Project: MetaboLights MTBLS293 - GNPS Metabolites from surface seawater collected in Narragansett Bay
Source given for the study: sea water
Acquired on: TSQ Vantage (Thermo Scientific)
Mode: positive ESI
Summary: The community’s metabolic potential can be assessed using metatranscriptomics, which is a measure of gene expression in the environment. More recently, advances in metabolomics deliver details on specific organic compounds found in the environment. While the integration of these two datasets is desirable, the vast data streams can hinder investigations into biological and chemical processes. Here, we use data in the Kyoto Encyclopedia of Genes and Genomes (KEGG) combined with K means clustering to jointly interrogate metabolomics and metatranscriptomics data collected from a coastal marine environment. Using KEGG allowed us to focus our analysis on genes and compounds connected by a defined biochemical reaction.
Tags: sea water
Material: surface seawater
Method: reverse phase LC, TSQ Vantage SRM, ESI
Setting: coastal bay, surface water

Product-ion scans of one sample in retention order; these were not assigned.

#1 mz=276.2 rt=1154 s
- DOMINANT (60-100%): 276.3, 234.9
- MAJOR (25-60%): 259.0, 258.2
- MINOR (5-25%): 252.8, 249.2, 248.3, 246.0, 241.0, 234.1, 232.2, 216.2, 212.3, 208.1, 198.0, 175.3, 171.2, 156.2
- TRACE (0-5%): 267.0, 240.3, 220.2

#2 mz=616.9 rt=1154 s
- DOMINANT (60-100%): 598.8
- MINOR (5-25%): 609.3, 600.3, 599.4, 597.8, 593.2, 581.5, 580.1, 549.0, 491.1, 481.0, 432.2, 393.2, 345.2
- TRACE (0-5%): 548.4, 539.0

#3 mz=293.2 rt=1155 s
- DOMINANT (60-100%): 233.2
- MINOR (5-25%): 293.1, 275.1
- TRACE (0-5%): 251.1, 236.9, 220.0, 215.0

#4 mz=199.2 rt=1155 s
- DOMINANT (60-100%): 199.2
- MAJOR (25-60%): 157.9
- MINOR (5-25%): 190.4, 181.1, 157.1, 97.0, 84.0, 83.0, 69.9
- TRACE (0-5%): 176.4, 163.1, 154.9, 153.2, 139.0, 137.2, 123.2, 122.2, 120.8, 114.0, 111.0, 108.0, 99.9, 98.0, 95.9, 95.0, 93.8, 86.0, 80.9

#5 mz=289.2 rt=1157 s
- DOMINANT (60-100%): 271.3, 247.7
- MAJOR (25-60%): 289.3, 229.0, 220.8
- MINOR (5-25%): 283.9, 272.1, 270.7, 268.2, 257.0, 253.3, 248.4, 247.1, 246.2, 245.3, 244.2, 239.2, 230.8, 226.9, 225.4, 215.0, 211.1, 207.0, 175.0, 150.1, 145.0
- TRACE (0-5%): 219.1, 159.3

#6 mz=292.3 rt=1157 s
- DOMINANT (60-100%): 219.2
- MINOR (5-25%): 292.3, 274.2, 251.0
- TRACE (0-5%): 249.3, 233.5, 215.0, 151.8

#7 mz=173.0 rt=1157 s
- DOMINANT (60-100%): 131.9
- MAJOR (25-60%): 173.2, 152.0, 130.1, 87.9
- MINOR (5-25%): 160.7, 155.0, 116.1, 102.0, 88.9
- TRACE (0-5%): 172.7, 150.0, 141.0, 131.0, 71.1, 57.0

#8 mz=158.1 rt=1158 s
- DOMINANT (60-100%): 158.1
- MAJOR (25-60%): 102.0
- MINOR (5-25%): 116.9, 107.0
- TRACE (0-5%): 140.1, 137.4, 75.8, 57.0

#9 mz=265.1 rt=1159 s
- DOMINANT (60-100%): 265.1
- MAJOR (25-60%): 214.9, 171.0
- MINOR (5-25%): 247.0, 233.0, 229.2, 189.1, 167.1, 165.0, 153.1, 152.0, 140.9
- TRACE (0-5%): 251.0, 250.2, 246.4, 244.9, 244.1, 224.0, 223.1, 221.9, 219.1, 185.0, 183.2, 159.2, 151.2, 131.0, 109.2, 100.0

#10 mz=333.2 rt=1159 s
- DOMINANT (60-100%): 315.2
- MINOR (5-25%): 333.2, 297.1, 279.3, 223.2, 207.2, 205.1, 203.2, 201.2, 185.1, 183.0, 179.1, 157.2, 113.1, 109.0
- TRACE (0-5%): 287.5, 261.2, 260.1, 255.2, 241.4, 225.3, 223.9, 186.9, 181.1, 163.3

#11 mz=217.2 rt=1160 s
- DOMINANT (60-100%): 217.2, 175.9, 175.0, 157.0
- MAJOR (25-60%): 204.6, 199.1, 185.1, 160.9
- MINOR (5-25%): 202.1, 200.0, 195.8, 189.2, 188.2, 177.2, 173.1, 172.0, 170.9, 147.3, 131.0, 130.2, 127.3, 120.9, 80.9, 73.0, 72.0
- TRACE (0-5%): 180.0, 104.9, 83.0

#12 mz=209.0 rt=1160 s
- DOMINANT (60-100%): 209.3, 127.0
- MAJOR (25-60%): 193.4, 191.2
- MINOR (5-25%): 199.9, 197.1, 194.3, 188.7, 188.0, 178.9, 173.1, 167.9, 167.1, 164.0, 163.1, 151.0, 150.1, 149.0, 146.9, 134.9, 121.1, 95.0
- TRACE (0-5%): 181.1, 177.2, 162.0, 129.0, 83.0, 72.2
